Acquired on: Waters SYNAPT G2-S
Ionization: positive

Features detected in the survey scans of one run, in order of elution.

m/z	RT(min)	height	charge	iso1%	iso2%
354.0164	1.10	8.5e2	-	-	-
142.0493	1.10	7.9e2	-	-	-
318.0665	1.10	7.8e2	-	-	-
437.9729	1.10	7.0e2	-	-	-
260.5613	1.10	6.5e2	-	-	-
162.0222	1.10	6.5e2	-	-	-
317.0495	1.10	6.2e2	-	-	-
227.9346	1.10	5.4e2	-	-	-
382.0236	1.10	4.0e2	-	-	-
340.0621	1.10	4.0e2	-	-	-
175.9189	1.10	3.8e2	-	-	-
211.9427	1.10	3.8e2	-	-	-
199.0214	1.10	3.6e2	-	-	-
186.9909	1.10	3.2e2	-	-	-
127.9787	1.10	2.6e2	-	-	-
323.9206	1.18	6.2e2	-	-	-
425.9944	1.18	5.4e2	-	-	-
247.0120	1.18	5.3e2	-	-	-
110.0101	1.18	2.6e2	-	-	-
185.9616	1.24	5.8e2	-	-	-
197.9003	1.24	4.7e2	-	-	-
267.1338	1.24	3.5e2	-	-	-
184.9796	1.32	1.8e3	-	-	-
256.9968	1.32	1.7e3	-	-	-
267.9329	1.32	1.6e3	-	-	-
138.9700	1.32	1.1e3	-	-	-
162.9983	1.32	9.7e2	-	-	-
176.0657	1.32	9.3e2	-	-	-
231.0836	1.32	8.5e2	-	-	-
293.0169	1.32	7.8e2	-	-	-
141.9711	1.32	6.9e2	-	-	-
414.2687	1.32	6.4e2	-	-	-
143.9507	1.32	4.9e2	-	-	-
337.0421	1.32	4.5e2	-	-	-
127.9555	1.32	3.9e2	-	-	-
231.0107	1.38	1.9e3	-	-	-
242.0994	1.38	1.3e3	-	-	-
169.9062	1.38	6.2e2	-	-	-
101.9649	1.38	5.3e2	-	-	-
124.9558	1.38	4.3e2	-	-	-
